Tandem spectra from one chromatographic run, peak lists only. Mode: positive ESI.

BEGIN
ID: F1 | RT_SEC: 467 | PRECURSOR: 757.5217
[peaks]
115.081 1%
117.096 7%
157.108 2%
157.129 1%
175.139 5%
186.129 3%
215.149 1%
233.178 3%
255.162 1%
291.221 1%
313.200 2%
371.248 1%
389.246 1%
447.301 1%
713.392 1%
757.522 100%
END

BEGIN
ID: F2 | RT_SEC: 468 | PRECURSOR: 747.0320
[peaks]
59.059 5%
81.037 7%
99.087 6%
115.079 8%
117.096 49%
118.100 6%
119.090 17%
157.105 4%
175.136 38%
233.181 21%
255.162 5%
273.187 4%
291.219 16%
303.183 4%
313.202 9%
331.216 5%
371.242 5%
389.251 8%
429.282 5%
447.296 6%
487.337 6%
505.334 6%
709.283 6%
709.383 100%
710.386 24%
711.381 15%
737.493 5%
738.504 5%
744.848 5%
745.181 8%
END

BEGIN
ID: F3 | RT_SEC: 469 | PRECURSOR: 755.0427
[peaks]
115.080 7%
117.097 31%
157.105 6%
175.138 27%
186.127 12%
215.150 6%
233.180 16%
291.222 5%
313.202 7%
331.224 6%
371.242 5%
389.251 11%
407.301 7%
447.293 6%
545.365 6%
563.382 10%
621.419 6%
695.362 5%
710.388 46%
711.378 100%
712.388 42%
713.385 11%
END

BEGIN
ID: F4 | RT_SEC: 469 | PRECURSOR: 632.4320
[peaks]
157.128 6%
167.062 3%
223.068 8%
224.068 4%
225.058 6%
284.818 3%
285.015 7%
286.008 3%
287.017 3%
299.065 9%
300.052 3%
301.070 6%
355.073 15%
356.075 16%
357.067 15%
358.070 6%
359.029 5%
359.070 3%
360.033 4%
361.026 3%
371.100 4%
372.104 4%
373.099 4%
632.432 100%
END

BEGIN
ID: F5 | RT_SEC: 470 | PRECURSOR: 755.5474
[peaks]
115.080 9%
117.097 31%
157.109 9%
175.137 20%
176.137 6%
186.128 9%
233.178 16%
291.223 6%
313.206 10%
371.244 6%
505.332 6%
710.383 7%
711.381 100%
712.331 7%
712.384 53%
713.388 13%
END

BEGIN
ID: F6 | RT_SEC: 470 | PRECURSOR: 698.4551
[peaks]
87.050 14%
371.101 2%
675.446 6%
698.453 100%
END

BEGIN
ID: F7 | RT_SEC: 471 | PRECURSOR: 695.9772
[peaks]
87.049 100%
203.132 31%
675.446 29%
676.450 24%
END

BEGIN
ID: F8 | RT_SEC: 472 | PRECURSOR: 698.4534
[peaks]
87.050 13%
203.134 4%
399.234 2%
675.448 3%
675.951 5%
698.454 100%
END

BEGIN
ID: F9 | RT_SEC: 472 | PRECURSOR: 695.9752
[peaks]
87.050 100%
145.091 29%
200.125 31%
203.132 27%
675.452 32%
693.440 28%
END

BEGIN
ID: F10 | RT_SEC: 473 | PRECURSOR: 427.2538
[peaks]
164.990 32%
179.005 50%
180.005 10%
180.984 39%
181.984 10%
183.000 21%
194.999 65%
196.979 33%
197.015 100%
198.015 17%
198.994 65%
199.994 16%
200.992 8%
210.995 44%
213.010 84%
214.010 17%
214.989 63%
215.991 9%
217.001 16%
229.005 78%
230.003 13%
231.011 13%
232.999 29%
247.017 25%
247.069 22%
248.017 10%
263.062 14%
265.078 51%
266.082 8%
279.093 23%
281.072 34%
282.069 12%
295.088 11%
297.067 9%
347.158 8%
427.254 100%
END

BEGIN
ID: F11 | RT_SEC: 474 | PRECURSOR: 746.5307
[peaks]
115.081 9%
117.096 18%
175.138 5%
709.380 100%
710.383 25%
743.993 7%
744.845 8%
END

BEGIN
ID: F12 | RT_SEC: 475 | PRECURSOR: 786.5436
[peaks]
117.095 8%
175.138 5%
233.178 5%
284.816 2%
313.204 2%
786.542 100%
END

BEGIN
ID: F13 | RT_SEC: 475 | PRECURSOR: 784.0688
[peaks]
117.095 100%
157.127 24%
175.137 50%
186.127 47%
233.179 52%
244.171 23%
291.221 37%
545.371 23%
698.457 23%
END

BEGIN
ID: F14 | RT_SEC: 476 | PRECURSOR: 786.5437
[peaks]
81.037 2%
87.051 1%
99.085 3%
115.080 2%
117.096 8%
157.110 2%
175.137 7%
186.128 3%
233.177 5%
284.817 1%
291.214 1%
313.200 3%
389.254 1%
429.287 2%
487.321 2%
738.525 1%
786.544 100%
END

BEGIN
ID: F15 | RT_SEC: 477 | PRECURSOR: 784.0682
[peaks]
117.096 98%
175.138 100%
186.130 18%
215.151 22%
233.179 41%
255.161 24%
291.218 25%
487.333 17%
END

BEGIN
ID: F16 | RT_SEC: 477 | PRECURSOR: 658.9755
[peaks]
117.099 30%
136.067 78%
157.128 100%
215.167 34%
495.267 37%
END

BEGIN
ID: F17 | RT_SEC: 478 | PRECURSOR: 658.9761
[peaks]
157.128 100%
END

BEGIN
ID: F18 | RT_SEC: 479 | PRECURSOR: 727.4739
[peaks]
87.051 14%
200.121 3%
704.478 5%
704.972 4%
727.475 100%
END

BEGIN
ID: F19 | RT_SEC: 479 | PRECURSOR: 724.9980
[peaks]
87.050 100%
88.054 16%
203.131 16%
686.445 16%
704.479 32%
END

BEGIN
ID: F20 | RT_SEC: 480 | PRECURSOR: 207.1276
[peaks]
83.065 30%
84.048 5%
124.093 16%
148.092 100%
149.094 13%
150.070 5%
165.119 32%
166.102 6%
END

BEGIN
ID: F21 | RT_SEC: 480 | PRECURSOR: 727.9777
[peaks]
87.051 18%
203.131 5%
685.429 4%
727.978 100%
END

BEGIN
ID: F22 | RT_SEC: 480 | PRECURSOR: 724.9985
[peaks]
87.049 100%
200.126 19%
704.480 29%
END

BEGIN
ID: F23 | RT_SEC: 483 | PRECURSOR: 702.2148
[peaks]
73.053 5%
91.063 4%
149.049 7%
167.060 9%
223.068 44%
224.068 9%
225.047 12%
226.047 3%
239.099 3%
267.003 4%
281.055 11%
285.013 25%
286.013 6%
287.010 4%
297.085 12%
298.085 4%
299.065 51%
300.065 12%
301.063 5%
303.024 4%
341.019 5%
355.072 100%
356.073 32%
357.069 13%
358.069 3%
359.031 39%
360.031 10%
361.029 8%
371.105 27%
372.104 9%
373.089 6%
429.090 22%
430.092 8%
431.090 7%
445.121 8%
446.120 3%
END

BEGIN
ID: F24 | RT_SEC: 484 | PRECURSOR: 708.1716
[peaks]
167.058 7%
223.066 19%
224.069 18%
225.064 19%
227.047 7%
285.013 11%
286.013 11%
287.010 13%
288.009 6%
297.085 5%
298.086 8%
299.066 21%
300.066 15%
301.064 26%
302.063 11%
355.072 23%
356.073 37%
357.071 45%
358.071 32%
359.031 15%
359.069 12%
360.032 16%
361.032 19%
362.028 12%
363.028 6%
371.106 8%
372.101 13%
373.103 18%
374.105 9%
375.090 7%
430.090 8%
431.089 12%
432.095 12%
433.086 8%
447.118 6%
708.169 100%
END

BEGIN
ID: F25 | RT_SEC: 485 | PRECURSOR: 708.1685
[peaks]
167.062 7%
169.056 8%
223.068 23%
224.066 18%
225.061 23%
226.047 9%
227.043 9%
268.003 7%
283.049 14%
285.014 19%
286.010 8%
287.008 14%
298.085 7%
299.065 28%
300.066 23%
301.062 36%
302.062 22%
355.071 32%
356.072 32%
357.069 44%
358.069 35%
359.028 13%
359.072 13%
360.032 18%
361.026 35%
362.027 22%
371.100 11%
373.099 10%
374.103 12%
429.092 8%
430.088 10%
431.087 15%
432.088 6%
433.088 9%
448.122 8%
708.170 100%
END

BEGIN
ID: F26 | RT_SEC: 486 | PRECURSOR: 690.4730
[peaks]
115.082 3%
157.129 3%
190.905 5%
299.060 3%
353.229 3%
686.799 10%
687.139 12%
687.474 19%
687.804 3%
688.137 3%
690.475 100%
END

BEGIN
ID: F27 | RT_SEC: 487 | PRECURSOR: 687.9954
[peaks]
157.125 91%
190.906 73%
208.915 43%
223.067 45%
355.069 68%
356.086 45%
359.033 79%
360.036 42%
487.325 40%
685.446 44%
686.450 100%
END

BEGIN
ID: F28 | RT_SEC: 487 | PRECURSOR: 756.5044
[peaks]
87.049 5%
203.133 6%
712.389 8%
756.496 100%
END

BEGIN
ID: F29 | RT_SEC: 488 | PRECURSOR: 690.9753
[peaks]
99.084 3%
157.128 8%
190.906 4%
208.911 2%
371.241 2%
687.467 4%
687.803 4%
689.465 6%
690.973 100%
END

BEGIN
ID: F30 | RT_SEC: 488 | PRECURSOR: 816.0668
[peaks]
117.096 10%
175.137 4%
186.126 4%
233.175 3%
291.224 2%
814.556 6%
816.064 100%
END

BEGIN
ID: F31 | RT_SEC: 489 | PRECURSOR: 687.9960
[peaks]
157.128 49%
175.136 46%
190.905 100%
359.030 62%
685.433 64%
686.128 65%
END

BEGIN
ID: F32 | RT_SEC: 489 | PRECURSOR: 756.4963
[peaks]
87.050 14%
203.135 6%
712.384 4%
756.497 100%
END

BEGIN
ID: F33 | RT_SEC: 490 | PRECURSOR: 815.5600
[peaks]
117.095 8%
175.138 5%
186.128 3%
215.148 2%
233.183 2%
291.217 1%
679.458 1%
815.565 100%
END

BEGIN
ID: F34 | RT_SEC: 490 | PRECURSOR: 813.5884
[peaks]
99.086 24%
117.096 94%
175.138 100%
176.139 22%
186.128 61%
215.147 34%
233.180 66%
389.258 37%
END

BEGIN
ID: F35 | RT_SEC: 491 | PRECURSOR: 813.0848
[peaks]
115.081 33%
117.096 100%
157.111 42%
175.138 68%
186.127 54%
233.180 57%
END

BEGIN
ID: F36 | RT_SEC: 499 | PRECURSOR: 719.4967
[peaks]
99.088 5%
157.127 8%
719.495 100%
END

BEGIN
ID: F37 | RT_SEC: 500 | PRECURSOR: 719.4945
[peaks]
99.086 3%
157.130 5%
215.167 4%
719.494 100%
END

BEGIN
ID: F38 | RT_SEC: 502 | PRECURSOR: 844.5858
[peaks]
117.095 4%
175.137 5%
215.152 4%
233.180 4%
844.583 100%
END

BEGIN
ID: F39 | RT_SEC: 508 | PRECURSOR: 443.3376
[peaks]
341.196 5%
353.682 9%
399.239 8%
441.333 4%
443.337 100%
END

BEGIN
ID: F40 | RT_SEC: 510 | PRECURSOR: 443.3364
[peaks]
352.678 4%
399.237 9%
443.336 100%
END

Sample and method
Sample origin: Staphylococcus aureus
MS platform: maXis
Preparation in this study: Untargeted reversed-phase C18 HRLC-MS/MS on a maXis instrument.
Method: RP-C18 untargeted HRLC-MS/MS, maXis
Medium: CA-MHB
Project: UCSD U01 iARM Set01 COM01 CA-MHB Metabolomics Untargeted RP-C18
